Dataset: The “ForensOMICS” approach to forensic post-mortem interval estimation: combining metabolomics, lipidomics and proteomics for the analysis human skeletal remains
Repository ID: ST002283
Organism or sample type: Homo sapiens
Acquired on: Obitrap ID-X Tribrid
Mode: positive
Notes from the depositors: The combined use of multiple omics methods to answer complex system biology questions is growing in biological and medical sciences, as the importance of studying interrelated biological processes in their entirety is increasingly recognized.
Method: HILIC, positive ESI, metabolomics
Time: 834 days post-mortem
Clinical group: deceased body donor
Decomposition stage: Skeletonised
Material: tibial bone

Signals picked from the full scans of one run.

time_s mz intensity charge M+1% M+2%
183 920.6841 1.5e5 - - -
183 684.5598 1.5e5 - - -
183 699.4387 1.5e5 3 72 -
183 273.1519 1.5e5 - - -
183 876.6587 1.4e5 - - -
183 857.5964 1.4e5 2 84 -
183 367.1972 1.2e5 - - -
183 822.0695 1.2e5 2 51 -
183 666.4198 1.2e5 - - -
183 384.2234 1.1e5 - - -
183 398.2392 1.1e5 - - -
183 684.4284 1.0e5 3 93 -
183 705.0099 1.0e5 - - -
183 227.1020 9.6e4 - - -
183 638.9712 9.5e4 - - -
183 243.1695 9.3e4 - - -
183 596.5079 9.0e4 - - -
183 887.6067 8.9e4 - - -
183 568.4764 8.8e4 - - -
183 341.1811 8.5e4 - - -
183 406.2053 8.0e4 - - -
183 700.5550 7.9e4 - - -
183 310.1382 7.7e4 - - -
183 721.5046 7.6e4 - - -
183 616.9582 7.4e4 - - -
183 379.1942 7.3e4 - - -
183 381.2128 7.1e4 - - -
183 357.2239 6.9e4 - - -
183 556.4401 6.7e4 - - -
183 636.7784 6.5e4 - - -
183 540.4455 6.5e4 - - -
183 844.0827 6.4e4 - - -
183 703.5723 6.3e4 - - -
183 480.4249 6.0e4 - - -
183 699.1042 6.0e4 - - -
183 374.2382 5.5e4 - - -
183 436.3989 5.4e4 - - -
183 449.1995 5.1e4 - - -
183 464.4298 5.0e4 - - -
183 266.1111 4.8e4 - - -
183 279.2310 4.7e4 - - -
183 597.7497 4.2e4 - - -
183 156.1126 1.4e5 - - -
184 264.0947 8.6e4 - - -
184 425.3105 7.3e4 - - -
184 506.3913 7.2e4 - - -
184 186.0868 6.5e4 - - -
184 372.3297 5.9e4 - - -
184 583.0740 5.9e4 - - -
185 449.2387 1.3e5 - - -
185 355.1969 1.2e5 - - -
185 340.2588 1.1e5 - - -
185 346.2078 1.1e5 - - -
185 298.0960 1.0e5 - - -
185 394.2058 9.4e4 - - -
185 255.1414 9.2e4 - - -
185 568.3985 8.8e4 - - -
185 337.1860 7.9e4 - - -
185 372.2237 7.3e4 - - -
185 453.2447 7.2e4 - - -
185 877.6623 5.0e4 - - -
185 298.1389 4.9e4 - - -
185 407.1908 4.5e4 - - -
185 326.1339 4.4e4 - - -
185 297.1590 4.3e4 - - -
185 427.2179 1.4e5 - - -
185 236.1274 1.4e5 - - -
185 799.5545 1.3e5 - - -
185 666.3888 1.3e5 - - -
185 395.1917 1.3e5 - - -
185 383.2399 1.1e5 - - -
185 335.2168 1.1e5 - - -
185 339.2020 8.2e4 - - -
185 242.1128 8.1e4 - - -
185 229.1176 8.1e4 - - -
185 258.1440 7.9e4 - - -
185 296.1230 7.3e4 - - -
185 901.6223 7.3e4 - - -
185 357.2120 6.9e4 - - -
185 401.2025 6.6e4 - - -
185 524.3727 6.0e4 3 80 -
186 167.0810 3.0e5 - - -
186 578.3366 2.3e5 1 30 -
186 136.1116 1.9e5 - - -
186 140.0702 1.6e5 - - -
186 622.3626 1.6e5 - - -
186 296.1596 1.5e5 - - -
186 127.1226 1.4e5 - - -
186 261.0951 1.4e5 - - -
186 358.2075 1.2e5 - - -
186 269.1124 1.1e5 - - -
186 710.4148 1.1e5 - - -
186 583.4088 7.0e4 - - -
186 201.1228 6.5e4 - - -
186 312.1539 6.5e4 - - -
186 222.0866 6.4e4 - - -
186 183.0758 6.1e4 - - -
186 497.2715 6.0e4 - - -
186 295.1390 5.8e4 - - -
186 268.1279 5.5e4 - - -
186 151.1225 5.4e4 - - -
186 636.4443 4.9e4 - - -
186 614.4821 4.8e4 - - -
186 651.1192 4.6e4 - - -
186 269.1594 4.5e4 - - -
186 554.3921 4.4e4 - - -
186 255.1332 4.3e4 - - -
187 408.2512 6.5e4 - - -
187 421.2054 4.9e4 - - -
187 534.3107 3.0e5 1 17 -
187 419.3151 1.9e5 1 33 -
187 112.0753 1.5e5 - - -
187 607.0934 1.5e5 - - -
187 452.2772 1.4e5 2 45 -
187 118.0858 1.2e5 - - -
187 239.1132 1.1e5 - - -
187 399.2232 1.1e5 - - -
187 149.0705 1.0e5 - - -
187 213.1227 1.0e5 - - -
187 309.1528 9.8e4 - - -
187 313.1497 9.7e4 - - -
187 549.0606 9.3e4 - - -
187 554.0575 9.2e4 - - -
187 157.0967 9.0e4 - - -
187 534.3858 8.7e4 - - -
187 622.1029 8.6e4 - - -
187 468.3885 7.8e4 - - -
187 287.1706 7.6e4 - - -
187 754.4410 6.8e4 - - -
187 464.3726 6.7e4 - - -
187 151.0497 6.7e4 - - -
187 350.0928 6.3e4 - - -
187 537.5339 6.1e4 - - -
187 265.1153 5.5e4 - - -
187 289.2364 5.4e4 - - -
187 225.1591 5.3e4 - - -
187 295.2260 5.3e4 - - -
187 793.0627 5.2e4 - - -
187 199.0708 5.2e4 - - -
187 180.1014 4.5e4 - - -
187 367.1604 4.5e4 - - -
187 137.0705 4.4e4 - - -
187 108.0440 4.2e4 - - -
188 446.2589 3.0e5 1 27 -
188 224.1001 2.7e5 - - -
188 222.1482 2.2e5 - - -
188 192.1377 1.8e5 - - -
188 184.1075 1.7e5 - - -
188 110.0597 1.3e5 - - -
188 185.0915 1.2e5 - - -
188 430.2639 9.5e4 - - -
188 195.1123 8.3e4 - - -
188 268.1648 7.9e4 - - -
188 474.2900 7.7e4 - - -
188 306.1053 7.4e4 - - -
188 202.1180 6.7e4 - - -
188 236.1638 6.0e4 - - -
188 329.1811 5.5e4 - - -
188 113.0706 5.3e4 - - -
188 173.0916 5.3e4 - - -
188 158.0807 5.2e4 - - -
188 272.1589 5.2e4 - - -
188 138.0545 4.9e4 - - -
188 800.5586 4.7e4 - - -
188 152.0702 4.6e4 - - -
188 127.0386 4.5e4 - - -
188 161.1069 4.5e4 - - -
188 139.1225 4.5e4 - - -
188 204.1337 1.6e5 - - -
188 141.0654 6.2e4 - - -
189 125.1069 6.3e4 - - -
189 287.1108 5.7e4 - - -
189 292.2110 1.0e5 - - -
189 142.0494 8.3e4 - - -
189 315.1654 4.7e4 - - -
190 269.1236 1.4e5 - - -
190 265.1287 1.4e5 - - -
190 144.0651 8.6e4 - - -
190 213.1704 6.2e4 - - -
190 496.3031 4.7e4 - - -
190 196.0963 4.6e4 - - -
190 100.0753 4.4e4 - - -
191 302.1338 1.2e5 - - -
191 130.1335 1.1e5 - - -
191 178.1221 5.8e4 - - -
192 314.1702 1.3e5 - - -
192 286.1753 4.5e4 - - -
192 402.2330 2.6e5 1 16 -
192 128.0702 1.1e5 - - -
192 128.1430 9.5e4 - - -
192 201.9751 9.4e4 - - -
192 127.0498 7.7e4 - - -
192 240.1336 7.2e4 - - -
192 239.1383 6.3e4 - - -
192 211.1435 5.6e4 - - -
192 198.0868 5.2e4 - - -
192 226.0816 5.0e4 - - -
192 242.1128 4.8e4 - - -
192 540.3289 4.8e4 - - -
193 358.2068 2.5e5 1 16 -
193 341.1806 9.9e4 - - -
193 173.4594 7.5e4 - - -
193 245.1852 6.0e4 - - -
193 241.1288 5.9e4 - - -
193 331.1490 4.8e4 - - -
193 138.1021 4.4e4 - - -
193 398.2392 4.2e4 - - -
193 229.1540 7.8e4 - - -
193 385.2077 7.7e4 - - -
193 115.1226 7.5e4 - - -
193 179.1302 6.9e4 - - -
193 328.1858 5.6e4 - - -
194 328.1494 4.2e4 - - -
195 148.1116 1.3e5 - - -
195 122.0960 9.7e4 - - -
195 243.1808 5.6e4 - - -
195 164.1178 4.5e4 - - -
196 578.1877 1.0e5 - - -
196 418.1443 9.7e4 - - -
196 140.0702 8.6e4 - - -
196 336.1657 7.5e4 - - -
196 187.1072 7.2e4 - - -
196 129.0654 6.3e4 - - -
196 564.2649 5.0e4 - - -
196 209.1388 4.5e4 - - -
196 146.1171 4.4e4 - - -
196 142.1222 2.5e5 1 7 -
196 297.1536 1.1e5 - - -
196 196.1075 1.1e5 - - -
196 314.1801 8.5e4 - - -
197 397.2804 8.2e4 1 30 -
197 316.1494 4.4e4 - - -
198 137.1069 9.6e4 - - -
198 475.2179 6.1e4 - - -
198 131.0811 6.2e4 - - -
198 618.1989 4.6e4 - - -
199 178.0777 9.6e4 - - -
199 258.0996 4.1e4 - - -
200 190.0969 1.4e5 - - -
200 157.0967 6.1e4 - - -
200 156.1127 2.6e5 - - -
200 282.1439 1.1e5 - - -
200 299.1705 1.0e5 - - -
200 306.1439 6.9e4 - - -
200 143.0810 6.9e4 - - -
200 240.2315 6.4e4 - - -
200 225.1227 6.3e4 - - -
200 312.1544 6.0e4 - - -
200 197.1278 4.9e4 - - -
200 235.1170 4.3e4 - - -
201 253.1274 2.6e5 - - -
201 236.0998 1.6e5 - - -
201 276.1069 1.3e5 - - -
201 226.1179 1.3e5 - - -
201 144.1014 7.4e4 - - -
201 327.1654 6.1e4 - - -
201 339.1657 5.3e4 - - -
201 259.1757 5.3e4 - - -
201 464.3724 5.1e4 - - -
201 209.0914 4.4e4 - - -
201 351.1638 4.4e4 - - -
202 298.1853 1.5e5 - - -
202 546.4868 1.1e5 1 47 -
202 275.1093 9.9e4 - - -
202 321.1526 8.7e4 - - -
202 593.0865 7.4e4 - - -
202 921.6882 6.3e4 - - -
202 248.0998 5.8e4 - - -
202 224.1005 5.6e4 - - -
202 313.1861 5.5e4 - - -
202 270.1538 5.5e4 - - -
202 380.3368 4.4e4 - - -
202 128.0702 7.6e4 - - -
203 116.1178 2.3e5 - - -
203 231.1696 1.7e5 - - -
203 335.1693 5.4e4 - - -
204 397.2076 2.3e5 - - -
204 494.8108 1.4e5 - - -
204 185.0915 1.3e5 - - -
204 455.2607 1.2e5 - - -
204 471.7946 9.6e4 - - -
204 384.2238 9.4e4 - - -
204 270.1441 9.3e4 - - -
204 209.1014 9.0e4 - - -
204 524.7073 8.4e4 - - -
204 877.6626 6.4e4 - - -
204 406.2055 6.1e4 - - -
204 252.0949 5.8e4 - - -
204 309.1528 5.6e4 - - -
204 596.7112 5.5e4 - - -
204 420.4044 5.1e4 - - -
204 841.5211 4.7e4 - - -
204 287.1707 4.7e4 - - -
204 637.1131 4.4e4 - - -
204 458.2602 4.4e4 - - -
204 419.1897 6.9e4 - - -
205 159.1124 9.7e4 - - -
205 355.1606 8.8e4 - - -
205 231.0832 7.8e4 - - -
205 496.4197 6.1e4 - - -
205 268.0896 5.2e4 - - -
205 185.1280 4.6e4 - - -
205 564.0702 4.4e4 - - -
205 115.0862 2.3e5 - - -
205 250.1155 2.1e5 1 9 -
205 580.4281 1.1e5 - - -
205 111.0913 9.0e4 - - -
205 949.7210 9.0e4 - - -
205 286.1865 8.2e4 - - -
205 555.8538 4.7e4 - - -
205 708.5100 4.5e4 - - -
205 408.3679 4.3e4 - - -
205 641.5378 4.3e4 - - -
205 672.4086 4.2e4 - - -
207 554.0579 9.5e4 3 52 -
207 170.1283 7.1e4 - - -
207 822.5712 6.3e4 - - -
207 945.6501 6.0e4 - - -
207 255.1332 5.5e4 - - -
207 439.3815 4.3e4 - - -
208 139.0861 8.2e4 - - -
208 184.1075 7.9e4 - - -
208 167.0810 7.5e4 - - -
208 328.1494 7.5e4 - - -
208 272.1598 1.7e5 - - -
208 294.1418 1.3e5 - - -
208 131.0811 7.9e4 - - -
208 453.3430 7.3e4 1 41 -
208 171.0759 6.1e4 - - -
208 238.1179 5.6e4 - - -
209 210.0844 2.7e5 1 8 -
209 102.0546 1.9e5 - - -
209 213.1228 1.8e5 - - -
209 229.0984 1.5e5 - - -
209 116.1066 8.0e4 - - -
209 153.0630 7.2e4 - - -
209 142.0971 6.7e4 - - -
209 152.0814 6.3e4 - - -
209 170.0919 4.7e4 - - -
209 412.2185 4.7e4 - - -
209 114.0546 8.8e4 - - -
209 324.1158 8.7e4 - - -
209 129.1018 6.6e4 - - -
209 229.1653 5.5e4 - - -
210 174.1232 1.5e5 - - -
210 311.1342 8.0e4 - - -
210 254.1492 6.0e4 - - -
210 227.1020 5.8e4 - - -
211 302.1338 1.4e5 - - -
211 138.0658 1.1e5 - - -
212 282.1440 1.8e5 1 15 -
212 528.3128 6.9e4 - - -
212 270.1077 5.6e4 - - -
212 199.1072 4.8e4 - - -
212 266.1118 4.7e4 - - -
212 602.9426 4.6e4 - - -
212 775.9844 4.1e4 - - -
212 173.4607 8.9e4 - - -
213 140.0702 6.8e4 - - -
213 343.1606 4.5e4 - - -
213 156.1378 8.5e4 - - -
213 331.1424 4.3e4 - - -
214 140.0814 5.1e4 - - -
214 314.1702 4.7e4 - - -
214 386.2392 4.4e4 - - -
215 295.1369 2.2e5 1 12 -
215 269.1277 1.3e5 - - -
215 273.1549 1.0e5 - - -
215 616.9584 8.7e4 - - -
215 705.0105 8.3e4 - - -
215 331.2080 5.6e4 - - -
215 179.9697 5.2e4 - - -
215 318.2127 4.8e4 - - -
215 837.0879 4.5e4 - - -
215 713.0079 4.4e4 - - -
215 568.3988 9.8e4 - - -
215 173.4581 8.1e4 - - -
215 456.2561 6.5e4 - - -
215 102.1274 4.5e4 - - -
217 398.2031 1.5e5 - - -
217 721.5052 1.4e5 - - -
217 533.7167 1.3e5 - - -
217 553.7238 1.2e5 - - -
217 172.1076 1.0e5 - - -
217 215.1021 9.5e4 - - -
217 596.5083 9.0e4 - - -
217 246.1694 8.5e4 - - -
217 237.0840 8.1e4 - - -
217 651.4544 7.8e4 - - -
217 923.6356 6.4e4 - - -
217 420.1850 5.8e4 - - -
217 268.0901 5.2e4 - - -
217 606.3680 5.1e4 - - -
217 668.9819 5.1e4 - - -
217 341.1814 5.1e4 - - -
217 902.6255 5.0e4 - - -
217 735.0211 4.4e4 - - -
218 229.1177 8.2e4 - - -
218 251.0997 7.4e4 - - -
218 206.1746 4.4e4 - - -
